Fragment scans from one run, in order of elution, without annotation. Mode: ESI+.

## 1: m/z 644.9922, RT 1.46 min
[358.8648, 69]
[371.9634, 53]
[423.9542, 78]
[427.9862, 87]
[476.7166, 63]
[483.3736, 100]
[514.2952, 84]
[535.0005, 97]
[546.2281, 94]
[556.7443, 53]
[602.0579, 59]
[615.6193, 66]
[620.9102, 56]
[622.0369, 56]

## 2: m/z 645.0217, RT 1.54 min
[219.8598, 31]
[327.0026, 47]
[430.8056, 29]
[451.3748, 39]
[456.9512, 47]
[485.1796, 32]
[491.9119, 32]
[496.0192, 34]
[505.8561, 31]
[524.8738, 34]
[528.3491, 39]
[538.3024, 47]
[540.0093, 51]
[549.0049, 34]
[574.7537, 32]
[592.6185, 47]
[601.0269, 37]
[603.0111, 37]
[606.0152, 31]
[608.3491, 31]
[611.0030, 36]
[629.8213, 49]
[633.7562, 41]
[645.0183, 100]

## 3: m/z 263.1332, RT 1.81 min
[157.0118, 7]
[195.9705, 11]
[210.9051, 6]
[213.0735, 6]
[221.0156, 4]
[225.8650, 4]
[238.9328, 7]
[241.9917, 7]
[246.0541, 4]
[261.1306, 100]
[263.1344, 19]

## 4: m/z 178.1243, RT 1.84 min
[91.0547, 10]
[119.0457, 11]
[128.9520, 5]
[141.9539, 6]
[167.0327, 8]
[172.9569, 7]
[178.1209, 100]

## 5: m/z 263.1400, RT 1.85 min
[136.9282, 5]
[160.1132, 6]
[176.9846, 6]
[195.9649, 5]
[219.8729, 4]
[236.9042, 5]
[237.9553, 10]
[246.9292, 6]
[247.9334, 7]
[258.9762, 5]
[260.2526, 5]
[261.1310, 100]

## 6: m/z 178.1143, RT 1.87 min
[83.0870, 49]
[84.9586, 45]
[91.0535, 24]
[98.9742, 51]
[119.0474, 100]
[137.9546, 27]
[138.9624, 39]
[152.9608, 44]

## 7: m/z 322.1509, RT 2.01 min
[107.9492, 10]
[116.9860, 6]
[137.0251, 8]
[171.1453, 10]
[176.8824, 5]
[204.9268, 7]
[212.8511, 6]
[260.9490, 8]
[263.1385, 11]
[274.9569, 8]
[277.0034, 7]
[282.0880, 8]
[285.1185, 7]
[297.8555, 7]
[299.0652, 7]
[302.0046, 6]
[303.1445, 100]
[304.1486, 7]

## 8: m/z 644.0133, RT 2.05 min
[202.8796, 5]
[366.8760, 6]
[380.0444, 6]
[385.4686, 7]
[391.0835, 6]
[424.1193, 4]
[457.7945, 8]
[458.7393, 5]
[478.8256, 5]
[494.3134, 7]
[544.9105, 6]
[558.7065, 7]
[562.0103, 7]
[564.8984, 5]
[566.1969, 4]
[569.4687, 6]
[586.0876, 6]
[588.7803, 4]
[594.8798, 7]
[602.0323, 14]
[607.4949, 9]
[621.9338, 5]
[624.3220, 5]
[626.0141, 4]
[640.9941, 20]
[644.0172, 100]

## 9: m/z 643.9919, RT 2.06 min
[302.8380, 97]
[331.0025, 84]
[332.0070, 57]
[341.9899, 57]
[362.8987, 51]
[407.8741, 87]
[441.6782, 92]
[468.7412, 54]
[500.6741, 43]
[513.6148, 57]
[573.5208, 76]
[589.0914, 46]
[591.1813, 49]
[595.4436, 78]
[599.8505, 65]
[602.0514, 100]
[603.0476, 65]
[621.9446, 46]
[622.0174, 65]
[622.9080, 70]
[628.0071, 49]
[637.9837, 65]
[640.9968, 92]
[642.1016, 51]

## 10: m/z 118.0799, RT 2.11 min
[90.8997, 59]
[96.9964, 100]
[108.9136, 50]

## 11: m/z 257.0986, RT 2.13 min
[109.0622, 5]
[117.0672, 9]
[119.9819, 11]
[141.9929, 9]
[175.9855, 8]
[207.0475, 8]
[220.1146, 8]
[239.1479, 13]
[240.1276, 5]
[250.9318, 6]
[255.1647, 6]
[257.1014, 100]

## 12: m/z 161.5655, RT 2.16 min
[95.0204, 12]
[100.9894, 23]
[118.9966, 10]
[126.0404, 24]
[132.0481, 10]
[139.0485, 100]
[140.0556, 11]
[141.0468, 15]
[148.0613, 30]
[152.0629, 14]

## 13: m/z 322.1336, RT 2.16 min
[163.0283, 7]
[184.9745, 7]
[186.9193, 7]
[192.8864, 9]
[208.0649, 8]
[208.8788, 7]
[219.0017, 7]
[256.8882, 5]
[261.1246, 9]
[262.1367, 10]
[277.0906, 6]
[286.7496, 6]
[301.0652, 10]
[303.1426, 8]
[307.1021, 7]
[316.9555, 6]
[320.1382, 100]
[322.1373, 34]

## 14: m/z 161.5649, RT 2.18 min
[100.9900, 30]
[121.9566, 25]
[124.9517, 23]
[139.0493, 100]
[143.0009, 36]
[143.9645, 17]
[145.0181, 18]
[148.0600, 23]
[151.9777, 15]

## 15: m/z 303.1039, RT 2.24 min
[149.0354, 81]
[156.0616, 53]
[185.0278, 58]
[187.9211, 56]
[192.1016, 86]
[221.0169, 42]
[225.0474, 44]
[238.0432, 100]
[241.0936, 56]
[243.9134, 77]
[250.9042, 37]
[279.9839, 51]
[283.2690, 60]
[287.1294, 42]

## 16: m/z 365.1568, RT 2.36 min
[305.1576, 6]
[363.1625, 100]
[365.1580, 29]

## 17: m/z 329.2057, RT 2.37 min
[89.0587, 100]
[90.0610, 7]
[133.0847, 89]
[177.1122, 43]
[178.1122, 6]
[195.1164, 4]
[221.1378, 4]
[222.1447, 5]
[239.1500, 6]
[283.1780, 10]
[327.2013, 76]

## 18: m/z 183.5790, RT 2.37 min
[97.9685, 26]
[100.9395, 12]
[113.9618, 15]
[125.9637, 16]
[137.0117, 23]
[138.0205, 22]
[139.0488, 51]
[139.0831, 18]
[141.9583, 100]
[145.0155, 66]
[148.0556, 55]
[152.0473, 28]
[159.9697, 95]
[161.0660, 86]
[162.0690, 19]
[163.0252, 36]
[179.0304, 18]
[181.0438, 44]

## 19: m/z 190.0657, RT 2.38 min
[84.0796, 8]
[125.0710, 9]
[129.9726, 8]
[136.9568, 6]
[139.0495, 9]
[139.0946, 8]
[147.0342, 13]
[148.0517, 6]
[167.9641, 11]
[178.9255, 10]
[178.9973, 17]
[190.0666, 100]

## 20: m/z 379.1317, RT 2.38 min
[102.0014, 8]
[103.0368, 7]
[115.9569, 12]
[126.0613, 10]
[145.0168, 8]
[203.0633, 9]
[219.0396, 6]
[230.1051, 6]
[233.0776, 6]
[247.0838, 5]
[257.1410, 5]
[267.0334, 5]
[270.9257, 9]
[275.1100, 5]
[277.0943, 8]
[278.0696, 5]
[288.9039, 5]
[319.1353, 9]
[331.2097, 5]
[331.3093, 6]
[343.1627, 6]
[377.1418, 100]
[379.1355, 71]

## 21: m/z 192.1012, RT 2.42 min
[105.9588, 9]
[109.0984, 9]
[122.0377, 5]
[131.0053, 11]
[134.0598, 10]
[148.9443, 5]
[149.0856, 9]
[149.9616, 13]
[150.0892, 12]
[151.0961, 8]
[167.9476, 6]
[170.0661, 10]
[192.0999, 100]

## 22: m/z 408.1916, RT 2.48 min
[79.0524, 5]
[133.9626, 4]
[163.0264, 5]
[204.9367, 7]
[207.0556, 5]
[228.1355, 5]
[236.8937, 6]
[236.9635, 5]
[247.9752, 6]
[249.8833, 5]
[256.2360, 5]
[257.0566, 6]
[261.1327, 6]
[275.1017, 8]
[285.2485, 4]
[302.9156, 10]
[305.1516, 7]
[308.8383, 8]
[319.1516, 6]
[334.6530, 5]
[347.1675, 5]
[349.1780, 6]
[354.9535, 7]
[361.9854, 4]
[363.1579, 5]
[363.8487, 5]
[364.1609, 5]
[366.0074, 5]
[376.0273, 5]
[379.1957, 9]
[382.8514, 6]
[405.6706, 4]
[408.1921, 100]

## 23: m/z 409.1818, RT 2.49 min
[345.9942, 5]
[349.1958, 4]
[407.1890, 100]
[409.1812, 85]

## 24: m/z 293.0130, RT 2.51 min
[129.0693, 6]
[156.0081, 10]
[179.0126, 8]
[212.9943, 9]
[221.8700, 7]
[275.9815, 9]
[291.0363, 7]
[293.0105, 100]

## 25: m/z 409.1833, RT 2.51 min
[349.1821, 8]
[407.1878, 100]
[409.1836, 23]

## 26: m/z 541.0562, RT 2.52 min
[156.0114, 44]
[271.0307, 100]
[272.0337, 11]
[273.0320, 7]

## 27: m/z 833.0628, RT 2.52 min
[293.0135, 100]
[294.0179, 16]
[295.0117, 13]
[563.0357, 16]
[564.0417, 4]

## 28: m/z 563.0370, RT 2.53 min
[293.0142, 100]
[294.0183, 13]
[295.0108, 6]
[481.2537, 13]

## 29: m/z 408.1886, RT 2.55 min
[101.0039, 3]
[156.0114, 4]
[162.0920, 4]
[167.9565, 3]
[201.0811, 5]
[221.9603, 5]
[225.0818, 4]
[225.9269, 3]
[243.0410, 3]
[269.1140, 4]
[306.9929, 4]
[312.9531, 5]
[318.9625, 3]
[342.2546, 5]
[343.9508, 4]
[349.1828, 60]
[350.1808, 10]
[352.1945, 3]
[352.9421, 6]
[355.9490, 5]
[356.9510, 4]
[359.2531, 3]
[386.9808, 4]
[403.1872, 3]
[405.9214, 8]
[408.1931, 100]

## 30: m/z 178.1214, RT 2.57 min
[74.9276, 7]
[91.0530, 9]
[95.9511, 9]
[119.0485, 16]
[135.9300, 10]
[149.0075, 12]
[150.9085, 6]
[155.9788, 6]
[178.1199, 100]

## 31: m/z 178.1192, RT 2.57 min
[112.9778, 10]
[119.0488, 38]
[135.0056, 9]
[152.9727, 4]
[153.9789, 5]
[154.9325, 4]
[178.1230, 100]

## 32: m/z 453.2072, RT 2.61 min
[451.2150, 100]
[453.2087, 93]

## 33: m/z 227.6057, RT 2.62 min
[82.9792, 8]
[97.9890, 11]
[100.9897, 10]
[123.0230, 7]
[133.0170, 11]
[141.9547, 8]
[161.0636, 29]
[163.0264, 21]
[183.0766, 26]
[186.9053, 8]
[186.9563, 8]
[188.9635, 10]
[189.0431, 21]
[205.0920, 100]
[207.0552, 28]
[209.0510, 14]
[215.0570, 7]

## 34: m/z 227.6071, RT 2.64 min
[109.9693, 21]
[117.0376, 18]
[128.9509, 40]
[134.9891, 24]
[135.9438, 17]
[145.0184, 65]
[151.1164, 24]
[152.0616, 29]
[163.0266, 36]
[179.0973, 17]
[184.0894, 25]
[186.9547, 22]
[189.0411, 42]
[204.9621, 32]
[205.0905, 100]
[207.0564, 51]
[214.9199, 22]
[214.9433, 18]

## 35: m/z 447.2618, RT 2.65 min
[87.0391, 4]
[89.0588, 30]
[90.0652, 6]
[103.0368, 48]
[119.0704, 4]
[133.0849, 26]
[147.0644, 15]
[151.0972, 4]
[157.0719, 6]
[177.1139, 14]
[178.1158, 10]
[191.0923, 12]
[208.1311, 5]
[219.1215, 5]
[221.1410, 14]
[235.1158, 7]
[285.1674, 5]
[291.1746, 4]
[297.1888, 7]
[323.1711, 5]
[358.3557, 5]
[365.9508, 4]
[369.6917, 5]
[393.2100, 40]
[400.2420, 5]
[411.2192, 4]
[412.2237, 4]
[429.2283, 100]
[430.1653, 4]
[430.2396, 22]
[431.2325, 9]
[445.1554, 6]
[447.2563, 7]

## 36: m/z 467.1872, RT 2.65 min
[349.1779, 8]
[407.1868, 14]
[465.1951, 100]
[467.1866, 36]

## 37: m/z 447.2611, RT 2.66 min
[87.0426, 12]
[89.0575, 12]
[93.0672, 6]
[103.0368, 20]
[133.0872, 25]
[147.0504, 8]
[147.0690, 11]
[167.0194, 10]
[175.0970, 16]
[177.1104, 8]
[214.9985, 9]
[217.0785, 6]
[219.1036, 6]
[229.1108, 7]
[235.1132, 6]
[249.0746, 6]
[265.8599, 6]
[279.1428, 9]
[291.1613, 11]
[323.1781, 11]
[344.0934, 6]
[365.1035, 6]
[365.1955, 8]
[383.2267, 14]
[385.0769, 10]
[386.2018, 6]
[389.0641, 6]
[393.2114, 30]
[411.2298, 17]
[412.2151, 6]
[417.9344, 6]
[420.3816, 7]
[429.2317, 100]
[430.2335, 25]
[440.8788, 11]
[447.2634, 16]

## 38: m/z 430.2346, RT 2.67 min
[87.0414, 8]
[88.1092, 7]
[89.0581, 48]
[90.0623, 9]
[102.0560, 7]
[103.0356, 35]
[121.0884, 10]
[131.0680, 11]
[133.0853, 39]
[134.0836, 10]
[135.1171, 10]
[139.0385, 10]
[147.0622, 10]
[177.0197, 7]
[177.1142, 25]
[191.0826, 13]
[207.0866, 10]
[213.9827, 9]
[236.1363, 11]
[253.1263, 10]
[253.1588, 10]
[279.1396, 7]
[295.1801, 10]
[307.8337, 8]
[323.1726, 13]
[365.1423, 9]
[368.8962, 8]
[383.2331, 7]
[384.2293, 9]
[389.6622, 7]
[391.0656, 9]
[405.8195, 10]
[411.2233, 11]
[415.2539, 100]
[416.2592, 28]
[427.8446, 11]

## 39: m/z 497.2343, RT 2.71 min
[173.0839, 4]
[202.9297, 3]
[268.0882, 3]
[292.8511, 3]
[358.0766, 4]
[394.2154, 3]
[414.9059, 4]
[495.2402, 78]
[497.2361, 100]

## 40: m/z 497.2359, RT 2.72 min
[495.2398, 81]
[497.2337, 100]

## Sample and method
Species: Homo sapiens
Instrument: maXis impact HD
Material: stool (fecal swab)
Extract: 90% ethanol-water
Method: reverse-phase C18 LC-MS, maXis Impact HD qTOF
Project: American Gut Phase 1 - Metabolomics
